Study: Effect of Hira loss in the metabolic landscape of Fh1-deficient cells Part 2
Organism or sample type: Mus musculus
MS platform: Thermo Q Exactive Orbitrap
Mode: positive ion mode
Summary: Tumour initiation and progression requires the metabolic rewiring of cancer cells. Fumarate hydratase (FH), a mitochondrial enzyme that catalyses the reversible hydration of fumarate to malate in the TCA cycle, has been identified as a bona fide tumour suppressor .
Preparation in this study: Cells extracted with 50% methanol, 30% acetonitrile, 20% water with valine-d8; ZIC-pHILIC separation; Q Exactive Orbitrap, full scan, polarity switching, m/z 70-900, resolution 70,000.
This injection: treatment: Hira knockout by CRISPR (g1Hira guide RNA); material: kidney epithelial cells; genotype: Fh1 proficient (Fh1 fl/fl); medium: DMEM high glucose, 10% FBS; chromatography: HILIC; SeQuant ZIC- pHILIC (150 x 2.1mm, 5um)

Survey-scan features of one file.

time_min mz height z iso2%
4.39 212.180 1.3e5 - -
4.41 171.076 5.9e5 - -
4.41 318.300 2.7e5 1 -
4.41 192.065 1.5e5 - -
4.41 183.102 1.1e5 - -
4.41 229.126 1.0e5 - -
4.41 462.146 1.0e5 - -
4.41 264.159 9.8e4 - -
4.41 158.096 9.6e4 - -
4.43 88.076 6.0e5 - -
4.43 116.071 3.1e5 - -
4.43 128.107 1.0e5 - -
4.45 158.081 1.3e5 - -
4.45 212.072 1.1e5 - -
4.45 306.181 1.1e5 - -
4.45 300.121 1.0e5 - -
4.45 186.112 1.0e5 - -
4.45 175.071 9.9e4 - -
4.47 252.188 1.2e5 - -
4.49 127.073 8.2e5 - -
4.49 316.284 1.8e5 - -
4.49 216.098 1.7e5 - -
4.49 361.222 1.1e5 - -
4.49 224.128 9.7e4 - -
4.49 202.180 9.6e4 - -
4.51 118.080 3.9e5 - -
4.51 118.073 3.3e5 - -
4.51 132.083 1.9e5 - -
4.51 118.104 1.2e5 - -
4.51 101.107 1.2e5 - -
4.51 445.273 1.1e5 - -
4.54 130.086 1.1e6 - -
4.54 118.082 8.5e5 - -
4.54 118.090 7.8e5 - -
4.54 98.984 5.9e5 - -
4.54 102.091 4.8e5 - -
4.54 141.066 4.2e5 - -
4.54 210.170 1.8e5 - -
4.56 610.183 1.6e5 - -
4.56 445.666 1.5e5 - -
4.56 86.104 9.9e4 - -
4.58 79.021 1.2e6 - -
4.58 119.083 5.4e5 - -
4.58 458.102 4.7e5 - -
4.58 89.071 1.7e5 - -
4.58 132.124 1.1e5 - -
4.60 343.189 6.8e5 - -
4.60 371.237 5.1e5 - -
4.60 288.192 3.0e5 - -
4.60 515.315 2.3e5 - -
4.60 550.708 1.6e5 - -
4.60 140.068 1.4e5 - -
4.60 177.069 1.3e5 - -
4.60 187.097 1.2e5 - -
4.60 131.090 1.1e5 - -
4.62 193.095 8.3e5 - -
4.62 133.099 7.9e5 - -
4.62 172.060 6.7e5 - -
4.62 132.109 6.2e5 - -
4.62 132.088 4.4e5 - -
4.62 534.327 3.5e5 1 -
4.62 118.075 3.1e5 - -
4.62 118.093 2.8e5 - -
4.62 80.049 2.6e5 - -
4.62 132.113 2.4e5 - -
4.62 129.066 2.3e5 - -
4.62 209.069 2.2e5 - -
4.62 112.050 2.2e5 - -
4.62 176.066 2.0e5 - -
4.62 86.093 2.0e5 - -
4.62 183.078 1.9e5 - -
4.62 462.096 1.8e5 - -
4.62 118.102 1.8e5 - -
4.62 126.091 1.6e5 - -
4.62 227.043 1.5e5 - -
4.62 108.081 1.5e5 - -
4.62 280.139 1.4e5 - -
4.62 212.110 1.4e5 - -
4.64 235.165 7.2e5 - -
4.64 460.099 4.3e5 - -
4.64 134.108 3.7e5 - -
4.64 118.051 3.4e5 - -
4.64 132.090 2.8e5 - -
4.64 176.139 2.3e5 - -
4.64 73.065 1.5e5 - -
4.64 118.077 1.5e5 - -
4.64 186.124 1.5e5 - -
4.64 87.093 1.4e5 - -
4.64 372.249 1.3e5 - -
4.64 81.017 1.2e5 - -
4.66 132.060 5.8e5 - -
4.66 132.118 5.2e5 - -
4.66 132.143 4.9e5 - -
4.66 320.181 4.1e5 - -
4.66 174.132 2.9e5 - -
4.66 101.071 1.8e5 - -
4.66 82.065 1.4e5 - -
4.66 132.146 1.4e5 - -
4.66 422.156 1.4e5 - -
4.68 132.110 3.8e5 - -
4.68 132.121 2.1e5 - -
4.68 118.123 1.4e5 - -
4.68 344.193 1.3e5 - -
4.68 359.218 1.3e5 - -
4.68 264.124 1.2e5 - -
4.70 104.053 9.6e5 - -
4.70 192.024 2.6e5 - -
4.70 115.075 2.5e5 - -
4.70 166.107 1.6e5 - -
4.70 307.044 1.3e5 - -
4.70 164.136 1.2e5 - -
4.72 253.179 1.2e5 - -
4.72 459.106 1.2e5 - -
4.74 514.312 6.9e5 - -
4.74 228.123 6.3e5 - -
4.74 88.076 4.3e5 - -
4.74 403.112 3.1e5 - -
4.74 353.207 1.1e5 - -
4.74 251.175 9.7e4 - -
4.77 137.046 5.7e5 - -
4.77 291.070 3.6e5 - -
4.77 269.088 2.3e5 - -
4.77 132.062 2.0e5 - -
4.77 220.182 1.2e5 - -
4.79 164.092 3.3e5 - -
4.79 248.149 2.7e5 - -
4.79 148.060 2.4e5 - -
4.79 227.114 2.2e5 - -
4.79 505.221 2.0e5 - -
4.79 210.113 1.2e5 - -
4.81 200.176 3.2e5 - -
4.81 275.103 2.5e5 - -
4.81 212.127 2.0e5 - -
4.81 338.138 1.3e5 - -
4.81 158.117 1.2e5 - -
4.81 336.177 1.2e5 - -
4.81 186.112 9.9e4 - -
4.81 268.104 9.9e4 - -
4.83 148.043 8.2e5 - -
4.83 212.105 4.6e5 - -
4.83 421.200 1.4e5 - -
4.83 289.256 1.3e5 - -
4.85 150.051 8.2e5 - -
4.85 150.076 4.7e5 - -
4.85 150.073 2.2e5 - -
4.85 133.048 1.3e5 - -
4.85 133.016 1.2e5 - -
4.85 310.222 1.1e5 - -
4.87 236.073 4.1e5 - -
4.87 133.026 3.2e5 - -
4.87 445.666 2.1e5 - -
4.87 608.384 1.6e5 - -
4.87 251.054 1.4e5 - -
4.87 570.456 1.3e5 - -
4.87 438.178 1.1e5 - -
4.87 187.096 1.1e5 - -
4.89 150.063 8.6e5 - -
4.89 98.984 6.0e5 - -
4.89 150.007 5.0e5 - -
4.89 446.168 4.9e5 - -
4.89 150.108 3.8e5 - -
4.89 150.070 2.5e5 - -
4.89 74.060 1.8e5 - -
4.89 410.184 1.7e5 - -
4.89 212.009 1.6e5 - -
4.89 105.052 1.3e5 - -
4.89 115.095 1.3e5 - -
4.89 391.189 1.1e5 - -
4.89 372.232 1.1e5 - -
4.91 134.031 4.1e5 - -
4.91 215.023 1.3e5 - -
4.91 425.178 1.3e5 - -
4.91 354.035 1.2e5 - -
4.93 423.183 1.2e6 - -
4.93 79.021 1.1e6 - -
4.93 235.080 6.1e5 - -
4.93 212.085 5.4e5 - -
4.93 191.085 5.2e5 - -
4.93 227.064 4.2e5 - -
4.93 213.094 4.0e5 - -
4.93 215.094 3.2e5 - -
4.93 205.082 2.7e5 - -
4.93 405.109 2.4e5 - -
4.93 115.021 2.0e5 - -
4.93 389.193 1.9e5 - -
4.93 89.071 1.9e5 - -
4.93 212.078 1.4e5 - -
4.93 472.208 1.4e5 - -
4.93 354.133 1.1e5 - -
4.95 361.146 1.2e6 1 -
4.95 339.621 5.9e5 2 -
4.95 102.037 4.8e5 - -
4.95 146.027 4.6e5 - -
4.95 246.108 3.8e5 - -
4.95 166.053 3.6e5 - -
4.95 478.056 3.5e5 - -
4.95 382.200 3.5e5 - -
4.95 476.059 3.0e5 - -
4.95 120.048 2.5e5 - -
4.95 496.220 1.9e5 - -
